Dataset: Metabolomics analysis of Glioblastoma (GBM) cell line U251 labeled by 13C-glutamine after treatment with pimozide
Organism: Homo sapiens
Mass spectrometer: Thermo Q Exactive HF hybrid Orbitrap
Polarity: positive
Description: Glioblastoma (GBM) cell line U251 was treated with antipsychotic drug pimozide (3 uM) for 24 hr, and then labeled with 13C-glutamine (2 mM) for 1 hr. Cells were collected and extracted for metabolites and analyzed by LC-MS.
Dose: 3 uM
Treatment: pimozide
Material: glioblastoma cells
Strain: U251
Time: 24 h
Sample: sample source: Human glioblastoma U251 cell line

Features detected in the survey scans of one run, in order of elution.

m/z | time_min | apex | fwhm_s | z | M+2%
156.990 | 22.12 | 1.0e6 | 1 | - | -
209.013 | 22.12 | 9.0e5 | 1 | - | -
125.972 | 22.12 | 8.9e5 | 1 | - | -
143.981 | 22.12 | 8.0e5 | 1 | - | -
183.993 | 22.12 | 6.3e5 | 1 | - | -
400.853 | 22.12 | 6.2e5 | 1 | - | -
225.962 | 22.12 | 5.8e5 | 1 | - | -
414.868 | 22.12 | 5.5e5 | 0 | - | -
387.907 | 22.12 | 5.3e5 | 1 | - | -
72.081 | 22.12 | 5.2e5 | 1 | - | -
373.892 | 22.12 | 5.2e5 | 1 | - | -
402.848 | 22.12 | 5.0e5 | 1 | - | -
176.953 | 22.12 | 4.9e5 | 3 | - | -
79.997 | 22.12 | 4.7e5 | 1 | - | -
89.107 | 22.12 | 4.6e5 | 1 | - | -
375.887 | 22.12 | 4.5e5 | 1 | - | -
82.537 | 22.12 | 4.2e5 | 1 | - | -
145.979 | 22.12 | 3.7e5 | 1 | - | -
161.596 | 22.12 | 3.6e5 | 1 | - | -
524.298 | 22.12 | 3.3e5 | 2 | - | -
146.165 | 22.12 | 3.2e5 | 1 | - | -
127.967 | 22.12 | 2.9e5 | 2 | - | -
348.876 | 22.12 | 2.8e5 | 1 | - | -
416.864 | 22.12 | 2.8e5 | 1 | - | -
181.014 | 22.12 | 2.7e5 | 1 | - | -
386.836 | 22.12 | 2.6e5 | 1 | - | -
441.297 | 22.12 | 2.3e5 | 3 | - | -
78.999 | 22.13 | 1.2e6 | 1 | - | -
145.954 | 22.13 | 1.2e6 | 1 | - | -
101.011 | 22.13 | 1.1e6 | 1 | - | -
133.974 | 22.13 | 1.1e6 | 1 | - | -
109.019 | 22.13 | 1.0e6 | 1 | - | -
91.505 | 22.13 | 9.2e5 | 1 | - | -
112.520 | 22.13 | 9.1e5 | 1 | - | -
142.991 | 22.13 | 9.1e5 | 1 | - | -
140.975 | 22.13 | 8.6e5 | 1 | - | -
89.002 | 22.13 | 8.5e5 | 1 | - | -
112.967 | 22.13 | 8.3e5 | 1 | - | -
188.978 | 22.13 | 7.6e5 | 1 | - | -
174.957 | 22.13 | 7.2e5 | 3 | - | -
102.508 | 22.13 | 6.8e5 | 1 | - | -
325.910 | 22.13 | 6.0e5 | 1 | - | -
98.007 | 22.13 | 5.7e5 | 1 | - | -
106.520 | 22.13 | 4.5e5 | 1 | - | -
204.993 | 22.13 | 4.4e5 | 1 | - | -
360.947 | 22.13 | 4.0e5 | 1 | - | -
185.997 | 22.13 | 3.6e5 | 1 | - | -
346.881 | 22.13 | 3.5e5 | 1 | - | -
350.875 | 22.13 | 3.5e5 | 1 | - | -
120.965 | 22.13 | 3.4e5 | 1 | - | -
332.865 | 22.13 | 3.1e5 | 1 | - | -
339.926 | 22.13 | 2.9e5 | 1 | - | -
179.978 | 22.13 | 2.9e5 | 1 | - | -
352.871 | 22.13 | 2.6e5 | 1 | - | -
69.994 | 22.13 | 2.6e5 | 1 | - | -
364.891 | 22.13 | 2.6e5 | 1 | - | -
115.525 | 22.13 | 2.4e5 | 1 | - | -
366.887 | 22.13 | 2.4e5 | 1 | - | -
327.907 | 22.13 | 2.4e5 | 1 | - | -
190.978 | 22.13 | 2.2e5 | 1 | - | -
169.984 | 22.13 | 2.2e5 | 1 | - | -
213.942 | 22.13 | 2.1e5 | 1 | - | -
113.016 | 22.13 | 1.3e6 | 1 | - | -
126.967 | 22.13 | 1.2e6 | 1 | - | -
305.904 | 22.13 | 9.6e5 | 1 | - | -
307.900 | 22.13 | 8.7e5 | 1 | - | -
323.914 | 22.13 | 8.4e5 | 1 | - | -
121.023 | 22.13 | 8.1e5 | 1 | - | -
124.964 | 22.13 | 7.6e5 | 1 | - | -
346.931 | 22.13 | 7.4e5 | 1 | - | -
319.920 | 22.13 | 7.3e5 | 1 | - | -
119.957 | 22.13 | 6.7e5 | 1 | - | -
114.956 | 22.13 | 6.2e5 | 1 | - | -
291.889 | 22.13 | 5.8e5 | 1 | - | -
309.898 | 22.13 | 5.3e5 | 1 | - | -
163.965 | 22.13 | 4.9e5 | 1 | - | -
182.962 | 22.13 | 4.7e5 | 3 | - | -
97.953 | 22.13 | 4.6e5 | 1 | - | -
133.930 | 22.13 | 4.5e5 | 3 | - | -
293.885 | 22.13 | 4.1e5 | 1 | - | -
99.969 | 22.13 | 4.1e5 | 1 | - | -
128.963 | 22.13 | 4.1e5 | 1 | - | -
79.018 | 22.13 | 4.0e5 | 1 | - | -
111.519 | 22.13 | 3.6e5 | 1 | - | -
337.930 | 22.13 | 3.5e5 | 1 | - | -
102.954 | 22.13 | 3.4e5 | 1 | - | -
110.016 | 22.13 | 3.4e5 | 1 | - | -
111.514 | 22.13 | 3.1e5 | 1 | - | -
126.960 | 22.13 | 2.7e5 | 1 | - | -
117.523 | 22.13 | 2.5e5 | 1 | - | -
84.945 | 22.13 | 1.8e5 | 1 | - | -
154.977 | 22.13 | 1.1e6 | 1 | - | -
140.962 | 22.13 | 8.3e5 | 2 | - | -
332.915 | 22.13 | 5.2e5 | 1 | - | -
196.004 | 22.13 | 5.1e5 | 2 | - | -
348.926 | 22.13 | 4.6e5 | 1 | - | -
311.895 | 22.13 | 3.3e5 | 1 | - | -
131.533 | 22.13 | 2.4e5 | 1 | - | -
119.975 | 22.13 | 2.3e5 | 1 | - | -
350.922 | 22.13 | 1.9e5 | 1 | - | -
226.012 | 22.13 | 1.8e5 | 1 | - | -
282.889 | 22.13 | 1.8e5 | 1 | - | -
181.988 | 22.13 | 7.1e5 | 2 | - | -
125.986 | 22.13 | 3.2e5 | 2 | - | -
96.972 | 22.13 | 2.2e5 | 1 | - | -
195.993 | 22.13 | 5.1e5 | 5 | - | -
146.019 | 22.13 | 2.4e5 | 2 | - | -
97.514 | 22.13 | 2.2e5 | 1 | - | -
315.928 | 22.13 | 2.0e5 | 1 | - | -
317.921 | 22.13 | 1.8e5 | 1 | - | -
147.031 | 22.13 | 1.7e5 | 1 | - | -
89.071 | 22.14 | 1.9e5 | 1 | - | -
154.967 | 22.14 | 4.2e5 | 5 | - | -
172.018 | 22.14 | 2.4e5 | 4 | - | -
126.972 | 22.15 | 1.8e5 | 23 | - | -
61.028 | 22.15 | 1.3e6 | 5 | - | -
348.069 | 22.18 | 1.7e5 | 15 | 1 | -
172.956 | 22.21 | 4.4e5 | 7 | - | -
131.930 | 22.21 | 2.9e5 | 7 | - | -
69.045 | 22.39 | 2.6e5 | 4 | - | -
146.980 | 22.43 | 1.2e6 | 39 | 1 | -
74.060 | 22.43 | 5.6e5 | 20 | - | -
103.955 | 22.44 | 4.5e5 | 36 | - | -
84.081 | 22.45 | 2.7e5 | 6 | - | -
69.045 | 22.45 | 2.7e5 | 5 | - | -
371.314 | 22.45 | 2.2e5 | 1 | - | -
74.060 | 22.45 | 5.5e5 | 1 | - | -
74.096 | 22.45 | 2.5e5 | 5 | - | -
105.954 | 22.47 | 2.0e5 | 36 | - | -
84.081 | 22.48 | 2.6e5 | 22 | - | -
74.060 | 22.50 | 5.4e5 | 3 | 1 | -
74.096 | 22.50 | 2.4e5 | 8 | - | -
121.966 | 22.51 | 3.4e5 | 42 | - | -
171.989 | 22.55 | 2.6e5 | 48 | - | -
154.990 | 22.55 | 5.3e5 | 21 | - | -
138.995 | 22.55 | 4.1e5 | 8 | - | -
97.514 | 22.57 | 3.3e5 | 33 | - | -
111.968 | 22.57 | 2.1e5 | 45 | - | -
89.507 | 22.57 | 1.8e5 | 28 | - | -
74.060 | 22.57 | 5.5e5 | 8 | - | -
97.969 | 22.57 | 9.7e5 | 45 | - | -
114.947 | 22.58 | 1.9e5 | 43 | - | -
198.004 | 22.59 | 4.1e5 | 42 | - | -
318.906 | 22.60 | 1.9e5 | 37 | - | -
110.020 | 22.60 | 1.0e6 | 24 | - | -
301.904 | 22.60 | 3.2e5 | 33 | - | -
332.922 | 22.60 | 2.0e5 | 28 | 1 | -
153.979 | 22.61 | 7.9e5 | 43 | - | -
172.977 | 22.61 | 7.2e5 | 55 | - | -
200.972 | 22.61 | 3.8e5 | 58 | - | -
132.958 | 22.62 | 4.1e5 | 41 | - | -
69.045 | 22.62 | 2.6e5 | 9 | - | -
180.989 | 22.65 | 2.4e5 | 50 | - | -
305.899 | 22.65 | 1.9e5 | 39 | - | -
111.984 | 22.66 | 3.3e5 | 38 | - | -
74.096 | 22.67 | 2.4e5 | 10 | - | -
195.005 | 22.68 | 3.9e5 | 42 | - | -
287.888 | 22.69 | 2.7e5 | 37 | - | -
174.988 | 22.69 | 2.0e5 | 50 | - | -
74.060 | 22.70 | 5.4e5 | 4 | - | -
156.978 | 22.71 | 5.3e5 | 45 | - | -
99.014 | 22.71 | 3.3e5 | 34 | - | -
191.971 | 22.71 | 3.2e5 | 50 | - | -
87.004 | 22.71 | 2.9e5 | 1 | - | -
72.937 | 22.71 | 1.7e5 | 22 | - | -
131.974 | 22.71 | 3.5e5 | 48 | - | -
139.963 | 22.71 | 2.6e5 | 49 | 1 | -
74.060 | 22.72 | 5.3e5 | 1 | - | -
74.060 | 22.79 | 5.4e5 | 10 | - | -
69.045 | 22.79 | 2.8e5 | 10 | - | -
74.096 | 22.81 | 2.3e5 | 3 | - | -
69.045 | 22.83 | 2.6e5 | 1 | - | -
69.045 | 22.89 | 2.8e5 | 3 | - | -
69.045 | 22.93 | 2.9e5 | 6 | - | -
84.081 | 22.99 | 2.5e5 | 10 | - | -
84.081 | 23.08 | 2.6e5 | 10 | 1 | -
74.096 | 23.13 | 2.3e5 | 23 | - | -
84.081 | 23.29 | 2.1e5 | 4 | - | -
84.081 | 23.31 | 2.4e5 | 5 | 1 | -
84.081 | 23.49 | 2.3e5 | 9 | 1 | -
84.081 | 23.57 | 2.5e5 | 10 | - | -
84.081 | 23.85 | 2.8e5 | 15 | - | -
74.096 | 24.09 | 2.5e5 | 65 | - | -
84.081 | 24.63 | 2.7e5 | 56 | 1 | -
